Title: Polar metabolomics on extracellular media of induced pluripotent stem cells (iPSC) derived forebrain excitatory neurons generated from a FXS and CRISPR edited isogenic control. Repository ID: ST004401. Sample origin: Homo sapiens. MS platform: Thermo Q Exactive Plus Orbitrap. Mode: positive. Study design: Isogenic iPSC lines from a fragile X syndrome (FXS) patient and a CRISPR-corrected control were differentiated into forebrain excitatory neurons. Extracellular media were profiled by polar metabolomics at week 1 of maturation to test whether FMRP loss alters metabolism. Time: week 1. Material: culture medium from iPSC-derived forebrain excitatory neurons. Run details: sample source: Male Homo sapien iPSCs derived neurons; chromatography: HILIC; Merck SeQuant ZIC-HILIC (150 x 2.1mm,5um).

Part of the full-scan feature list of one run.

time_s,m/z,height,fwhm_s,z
138,142.123,8.8e4,22,-
138,185.201,8.5e4,26,-
138,150.091,7.9e4,10,-
138,176.035,7.4e4,27,-
138,106.065,4.5e4,9,-
139,289.249,4.4e5,9,1
139,163.148,4.2e5,7,-
139,181.159,3.1e5,9,-
139,304.248,3.0e5,11,-
139,282.146,1.6e5,7,-
139,118.065,1.6e5,36,-
139,227.164,1.6e5,9,-
139,432.280,1.4e5,10,-
139,121.101,1.3e5,27,-
139,138.128,1.2e5,7,-
139,110.097,9.8e4,24,-
139,167.107,6.1e4,11,-
139,152.107,5.3e4,27,-
139,236.164,4.6e4,23,-
141,778.284,2.7e5,7,1
141,800.265,1.3e5,6,-
141,262.238,8.9e4,7,-
141,107.086,8.8e4,13,-
141,81.070,7.9e4,13,-
141,149.096,6.0e4,19,-
142,239.106,3.3e5,9,-
142,869.237,2.4e5,9,1
142,388.254,2.0e5,9,-
142,165.031,1.9e5,7,-
142,152.071,1.5e5,13,-
142,105.045,1.3e5,27,-
142,229.191,1.1e5,9,-
142,240.232,1.0e5,10,-
142,279.170,9.5e4,14,-
142,156.138,9.1e4,16,-
142,106.053,8.5e4,76,-
142,267.158,3.9e4,11,-
144,799.196,3.0e5,6,-
144,344.228,2.3e5,7,-
144,154.053,2.2e5,33,-
144,567.163,2.1e5,9,-
144,891.219,1.5e5,11,-
144,245.186,1.4e5,10,-
144,347.104,1.4e5,7,-
144,241.154,1.4e5,144,-
144,198.112,1.2e5,146,-
144,354.205,9.3e4,6,-
144,241.986,7.8e4,9,-
144,226.012,7.7e4,23,-
144,200.165,7.2e4,22,-
145,283.175,3.2e5,7,-
145,166.159,2.6e5,7,-
145,184.170,2.4e5,9,-
145,460.159,1.8e5,10,-
145,252.157,1.7e5,6,-
145,313.176,1.4e5,11,-
145,149.133,1.2e5,9,-
145,468.128,1.2e5,7,-
145,265.155,1.2e5,9,-
145,194.154,1.1e5,7,-
145,196.119,1.0e5,7,-
145,205.097,1.0e5,10,-
145,260.185,9.4e4,13,-
145,265.112,5.9e4,34,-
147,306.264,4.4e5,7,-
147,193.134,4.1e5,22,-
147,231.170,2.2e5,9,-
147,300.202,2.0e5,6,-
147,163.123,1.7e5,9,-
147,137.046,1.6e5,10,-
147,174.149,1.4e5,22,-
147,284.197,1.4e5,9,-
147,234.206,1.3e5,6,-
147,188.071,1.3e5,6,-
147,172.133,1.3e5,16,-
147,240.159,1.1e5,10,-
147,265.129,1.1e5,13,-
147,188.128,9.9e4,14,-
147,214.180,9.7e4,9,-
147,168.102,6.3e4,9,-
147,189.114,5.5e4,10,-
148,216.159,2.5e5,6,-
148,302.196,1.4e5,7,-
148,222.112,1.3e5,13,-
148,170.154,1.3e5,7,-
148,261.121,1.3e5,16,-
148,258.170,1.2e5,10,-
148,138.091,1.2e5,14,-
148,142.086,1.1e5,157,-
148,200.128,1.0e5,9,-
148,128.107,9.6e4,156,-
148,201.160,9.1e4,32,-
148,261.131,9.1e4,10,-
148,228.123,8.2e4,20,-
148,72.045,7.5e4,29,-
148,256.175,7.0e4,6,-
148,218.139,6.1e4,11,-
148,156.102,5.9e4,33,-
148,165.139,4.1e4,19,-
149,563.222,3.6e5,10,1
